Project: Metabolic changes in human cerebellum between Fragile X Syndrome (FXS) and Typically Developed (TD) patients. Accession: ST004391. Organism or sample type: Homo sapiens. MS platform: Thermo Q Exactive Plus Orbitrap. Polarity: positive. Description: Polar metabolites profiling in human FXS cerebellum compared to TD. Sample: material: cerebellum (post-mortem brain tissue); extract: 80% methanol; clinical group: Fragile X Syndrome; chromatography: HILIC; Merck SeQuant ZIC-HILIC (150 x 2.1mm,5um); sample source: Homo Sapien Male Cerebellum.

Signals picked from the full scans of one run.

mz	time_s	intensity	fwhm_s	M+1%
88.076	123	5.1e6	13	5
442.337	123	1.5e5	9	26
83.061	125	3.1e5	18	-
316.212	125	2.1e5	9	17
172.169	125	1.1e5	15	-
74.097	126	4.9e6	18	-
183.078	126	3.7e5	10	-
272.185	126	1.4e5	9	-
570.282	126	1.0e5	10	-
300.217	128	2.8e5	9	15
309.227	128	2.0e5	9	16
228.196	128	1.3e5	18	-
255.159	128	1.2e5	9	-
100.112	132	5.3e5	7	-
251.185	132	2.3e5	9	12
88.076	134	4.8e6	7	-
352.233	135	1.4e5	10	-
115.123	139	9.9e5	9	-
74.097	141	4.7e6	7	-
144.982	141	3.5e6	6	-
146.980	141	1.6e6	6	-
100.112	141	5.2e5	20	-
244.191	141	4.8e5	7	15
226.180	141	3.8e5	9	14
289.248	141	2.2e5	7	-
223.154	141	1.6e5	7	-
88.076	144	5.2e6	15	-
171.149	144	3.1e6	19	-
344.228	144	1.2e5	9	-
92.037	145	4.5e5	91	-
212.164	145	1.7e5	7	-
230.175	145	1.5e5	7	-
300.202	145	1.4e5	7	-
284.197	147	4.7e5	9	16
239.149	147	2.9e5	7	-
202.090	147	1.4e5	6	-
209.138	147	1.3e5	6	-
74.097	148	4.9e6	12	-
657.234	148	8.4e5	7	25
195.123	148	5.5e5	7	6
274.092	148	4.7e5	7	12
302.196	148	3.8e5	7	-
239.139	148	3.6e5	10	14
366.139	148	2.9e5	7	19
919.492	148	2.0e5	9	134
292.103	150	2.7e5	7	-
212.087	150	9.8e4	22	-
95.061	151	3.8e5	66	7
267.174	151	9.8e4	18	-
212.085	151	9.8e4	18	-
171.113	153	1.8e6	193	-
129.102	153	2.8e5	114	9
113.108	154	5.0e6	160	-
171.149	154	3.1e6	7	-
115.123	154	1.2e6	18	-
114.092	154	4.9e5	37	6
333.169	154	2.9e5	32	-
104.107	156	7.2e5	9	5
118.086	156	5.4e5	4	-
158.096	156	3.7e5	6	-
96.081	161	4.1e5	45	-
88.076	163	5.4e6	23	4
133.076	163	2.7e5	162	-
171.149	164	3.2e6	16	-
95.061	164	3.7e5	44	-
74.097	166	5.2e6	31	4
118.086	166	4.7e5	13	-
100.112	170	5.8e5	31	-
171.185	170	1.1e5	37	-
144.982	172	1.2e6	6	-
146.980	172	4.9e5	6	-
75.100	173	2.5e5	10	-
115.123	175	1.1e6	23	-
206.139	177	3.8e5	18	12
96.081	177	3.8e5	16	-
114.092	179	2.9e5	83	-
158.096	180	3.7e5	29	-
123.055	183	4.5e5	7	-
89.079	183	2.4e5	23	-
100.112	185	5.3e5	13	-
202.180	188	4.7e5	18	11
118.086	189	5.4e5	32	-
115.123	191	1.1e6	32	-
178.123	191	2.4e5	57	-
75.100	191	2.4e5	9	-
123.055	192	8.8e6	9	7
212.091	194	1.2e5	19	-
158.096	196	3.6e5	13	-
74.098	196	9.8e4	12	-
148.042	198	1.1e5	7	-
74.097	202	5.3e6	29	5
130.159	202	1.1e6	18	-
104.107	202	1.0e6	6	-
144.982	202	7.3e5	10	-
111.092	202	7.3e5	178	-
100.112	202	5.6e5	37	-
146.980	202	3.4e5	7	-
89.079	202	2.5e5	28	-
102.092	202	2.0e5	129	-
92.037	204	4.8e5	10	-
250.093	204	2.6e5	13	13
88.076	207	5.2e6	28	-
96.081	208	3.9e5	26	-
171.149	210	3.2e6	78	-
157.170	210	4.5e5	29	11
88.076	214	5.0e6	38	-
95.061	214	3.6e5	12	-
116.071	214	1.1e5	16	-
74.097	217	4.8e6	6	-
121.040	221	1.7e5	15	-
115.123	223	1.0e6	176	-
139.050	223	1.9e5	19	11
96.081	224	3.3e5	10	-
144.982	226	1.1e6	6	-
146.980	226	4.9e5	6	-
83.061	226	3.6e5	126	-
95.061	226	3.1e5	7	-
89.079	226	2.4e5	18	-
96.081	230	3.5e5	25	-
95.061	230	3.5e5	13	-
130.159	232	1.1e6	51	-
92.037	236	4.6e5	32	-
232.154	239	1.0e5	25	-
150.112	242	3.0e5	23	9
118.086	243	4.5e5	12	-
144.982	245	9.5e5	6	-
146.980	245	3.9e5	6	-
74.097	248	5.4e6	10	-
268.104	251	5.5e5	16	11
137.046	251	1.4e5	15	-
251.077	252	1.8e5	13	19
96.081	254	3.3e5	10	-
143.154	254	1.8e5	26	-
257.113	255	9.0e5	16	12
83.061	255	3.4e5	20	-
118.086	257	5.0e5	10	-
171.149	258	3.2e6	9	-
146.980	258	3.1e5	6	-
143.154	258	2.1e5	23	12
708.484	258	1.0e5	176	-
118.086	261	4.5e5	7	-
88.076	262	4.8e6	13	-
100.112	262	5.6e5	40	-
96.081	265	3.2e5	12	-
171.149	267	3.2e6	13	-
136.062	268	1.4e6	10	5
114.092	268	3.2e5	63	-
220.118	270	3.7e6	19	9
95.061	273	3.2e5	9	-
118.086	274	4.6e5	10	-
88.076	276	5.2e6	23	-
92.037	277	4.3e5	241	-
114.066	278	2.5e7	13	5
227.125	278	7.0e5	10	9
115.063	278	3.3e5	7	-
129.102	278	3.2e5	37	-
325.154	278	1.8e5	15	-
120.081	278	1.1e5	7	-
74.097	280	5.2e6	15	-
83.061	280	3.6e5	19	-
136.048	280	2.0e5	12	-
218.139	280	1.1e5	19	-
166.072	280	1.1e5	19	-
115.063	284	2.2e5	7	-
95.061	287	3.7e5	15	-
103.055	289	1.3e5	13	-
298.114	289	1.0e5	15	-
166.086	290	5.1e6	12	10
113.108	290	4.3e6	199	-
120.081	290	2.3e6	13	8
250.051	290	4.8e5	19	-
88.076	292	5.2e6	10	-
72.081	292	6.8e5	26	-
241.154	292	1.3e5	28	-
156.991	296	8.3e5	107	-
138.049	296	4.1e5	4	-
95.061	298	3.9e5	28	-
138.043	298	2.2e5	4	-
129.102	299	4.0e5	31	-
83.061	299	3.4e5	60	-
156.991	300	9.2e5	6	-
74.097	302	5.8e6	26	-
171.149	302	3.4e6	20	-
118.086	302	5.3e5	19	-
96.081	302	3.3e5	16	-
141.066	302	1.5e5	16	-
137.050	303	4.4e5	13	-
137.053	303	2.2e5	15	-
137.036	303	1.2e5	4	-
137.046	306	7.3e7	15	5
182.104	306	5.9e6	16	8
159.028	306	2.8e6	16	6
175.002	306	1.2e6	16	6
138.043	306	1.0e6	16	5
156.991	306	9.3e5	6	-
295.066	306	5.8e5	12	11
181.010	306	1.2e5	12	-
225.146	306	1.1e5	17	-
183.101	306	9.7e4	19	-
89.108	308	2.1e5	75	-
178.072	308	1.3e5	16	-
110.035	308	1.2e5	15	-
119.035	308	9.7e4	17	-
114.111	311	2.8e5	31	-
88.022	314	2.1e5	16	-
100.112	315	6.3e5	29	-
72.081	316	6.8e5	28	-
81.045	316	1.3e5	308	-
132.102	318	5.2e6	9	7
86.097	319	1.3e6	15	5
156.991	319	9.7e5	9	-
118.086	319	4.9e5	12	-
144.102	319	3.0e5	15	-
89.079	319	2.6e5	88	-
262.165	319	1.3e5	19	-
228.098	319	1.3e5	15	-
270.074	319	9.7e4	13	-
74.097	321	5.5e6	7	-
100.113	321	5.7e5	10	-
333.169	321	2.1e5	113	-
123.085	322	2.4e5	361	-
95.061	324	4.0e5	12	-
156.991	330	1.1e6	12	-
186.112	331	1.7e5	16	-
74.097	334	5.9e6	12	5
204.123	334	3.0e6	15	8
219.097	334	6.3e5	15	9
96.081	334	2.9e5	41	-
198.087	334	1.2e5	13	-
112.051	334	1.1e5	12	-
106.087	337	2.0e5	16	-
171.149	338	3.4e6	20	-
132.102	338	2.6e6	12	-
269.088	338	1.4e6	15	11
307.044	338	4.7e5	13	10
291.070	338	4.2e5	15	13
314.146	338	2.9e5	16	15
138.049	338	2.5e5	16	-
130.050	338	1.3e5	16	-
275.124	338	1.1e5	15	-
88.076	340	5.0e6	15	-
156.991	340	1.2e6	7	-
129.102	340	4.2e5	25	-
95.061	340	3.7e5	22	7
175.071	341	1.5e5	12	-
119.090	343	8.3e5	13	7
72.081	343	5.5e5	9	-
118.086	344	1.5e7	13	0
214.099	344	1.2e5	174	-
171.149	346	3.4e6	16	-
150.058	346	2.9e6	13	5
133.032	346	8.0e5	12	5
247.092	346	1.7e5	15	-
133.076	347	2.1e5	79	17
104.053	347	2.0e5	12	-
205.097	349	1.0e6	13	11
188.071	349	7.7e5	13	11
114.092	349	2.8e5	105	-
212.087	349	1.1e5	76	-
212.106	349	1.0e5	31	-
88.076	350	5.0e6	16	-
171.113	350	1.4e6	136	-
130.159	354	1.4e6	202	-
129.102	354	4.3e5	20	-
189.087	354	1.8e5	13	10
201.087	357	2.2e5	13	11
111.092	359	5.9e5	51	-
72.081	359	5.3e5	19	-
95.061	359	3.4e5	10	-
145.170	359	9.9e4	9	-
88.076	360	5.0e6	7	-
100.112	360	6.5e5	31	-
138.055	360	1.9e5	13	-
171.149	362	3.2e6	10	-
118.086	362	5.5e5	15	-
75.100	362	3.4e5	31	-
139.050	363	3.8e5	13	7
156.991	365	1.3e6	38	-
74.097	366	6.8e6	23	-
144.982	368	4.5e5	9	-
282.119	368	3.6e5	16	14
146.980	368	2.1e5	9	-
119.086	368	1.3e5	57	-
89.079	371	2.5e5	47	-
129.102	373	4.8e5	28	8
152.057	378	5.1e5	13	7
100.112	381	6.6e5	22	-
83.061	382	3.1e5	54	-
187.108	382	1.1e5	23	-
88.076	385	4.8e6	15	-
203.139	385	1.5e5	15	-
160.108	390	1.2e5	143	-
118.086	391	3.1e6	13	6
72.081	391	1.1e6	20	5
100.112	393	6.6e5	38	-
171.149	395	3.3e6	23	-
104.071	395	6.0e5	82	-
114.111	395	2.5e5	6	-
119.086	395	1.3e5	13	-
116.071	397	1.6e6	4	-
156.991	397	1.5e6	16	-
90.092	397	5.6e5	373	-
212.085	397	1.0e5	162	-
284.099	398	4.2e5	13	11
306.081	398	1.0e5	13	-
156.981	400	7.3e5	9	-
139.123	400	2.9e5	115	-
117.074	401	6.3e5	6	-
111.092	401	4.3e5	13	-
116.071	406	2.5e7	7	0
182.081	406	9.0e5	6	-
70.066	406	7.4e5	9	7
327.158	406	1.1e5	10	-
74.097	407	6.9e6	10	5
117.074	407	1.5e6	10	3
133.076	407	2.3e5	18	-
250.051	409	6.8e5	38	9
115.123	409	4.9e5	28	-
116.067	409	1.8e5	7	-
171.149	410	3.5e6	18	-
158.986	410	6.7e5	120	-
182.081	412	2.7e6	10	9
165.055	412	4.7e5	12	13
136.076	412	4.3e5	12	9
170.092	412	1.6e5	12	-
123.044	412	1.6e5	12	-
88.078	413	1.0e5	4	-
95.061	414	3.4e5	87	-
156.981	417	7.1e5	10	5
88.076	420	5.1e6	40	-
129.102	420	4.4e5	73	-
74.097	422	6.9e6	20	-
171.149	422	3.4e6	9	-
156.991	422	1.7e6	10	-
162.112	425	4.9e6	4	-
133.076	425	2.1e5	12	-
156.981	426	7.4e5	15	-
111.092	428	4.7e5	61	-
89.079	429	2.3e5	34	-
164.067	429	1.1e5	94	-
162.112	431	1.4e7	9	8
171.149	432	3.4e6	9	-
115.123	432	4.1e5	18	-
160.133	432	3.2e5	12	9
101.108	432	1.1e5	88	-
88.076	434	5.0e6	7	-
104.107	434	3.8e5	6	-
146.118	434	3.3e5	12	11
146.980	434	2.7e5	6	-
128.954	434	1.7e5	34	-
385.128	434	1.0e5	12	-
74.097	435	7.3e6	18	-
115.964	435	3.4e5	120	-
173.092	435	2.1e5	13	-
171.149	436	3.4e6	9	-
104.071	439	6.4e5	19	-
83.061	439	3.6e5	9	-
156.991	441	1.9e6	9	-
100.112	441	6.6e5	37	-
156.981	444	6.5e5	247	-
83.061	444	3.0e5	7	-
144.927	444	1.2e5	98	-
88.076	445	4.9e6	12	-
104.071	447	5.2e5	35	-
247.058	447	1.7e5	10	-
75.101	450	3.0e5	7	-
114.092	451	2.5e5	23	10
262.128	453	1.8e5	9	-
257.153	453	1.5e5	164	-
174.957	454	1.8e5	13	-
215.983	454	1.6e5	13	-
205.068	454	1.4e5	13	-
88.076	457	4.9e6	6	-
119.086	458	1.6e5	63	-
171.149	460	3.5e6	20	-
111.021	460	1.0e5	41	-
158.986	461	7.6e5	51	-
128.954	461	1.8e5	13	-
115.964	463	3.9e5	58	-
247.140	463	1.8e5	12	-
115.123	464	2.9e5	84	-
191.103	464	1.0e5	10	-
106.087	466	1.3e5	22	-
171.149	469	3.5e6	17	-
176.092	469	1.6e5	10	-
263.074	469	1.5e5	15	-
310.113	469	1.1e5	9	-
250.051	470	4.8e5	17	-
149.023	470	3.3e5	307	-
131.118	470	1.8e5	35	-
90.056	470	1.8e5	9	-
198.017	470	1.7e5	137	-
164.029	470	1.3e5	9	-
120.066	472	1.4e6	10	5
136.022	472	3.0e5	511	-
102.055	472	2.4e5	10	-
74.061	472	2.2e5	10	-
214.012	472	1.6e5	10	-
141.983	472	9.8e4	19	-
88.076	473	5.0e6	22	-
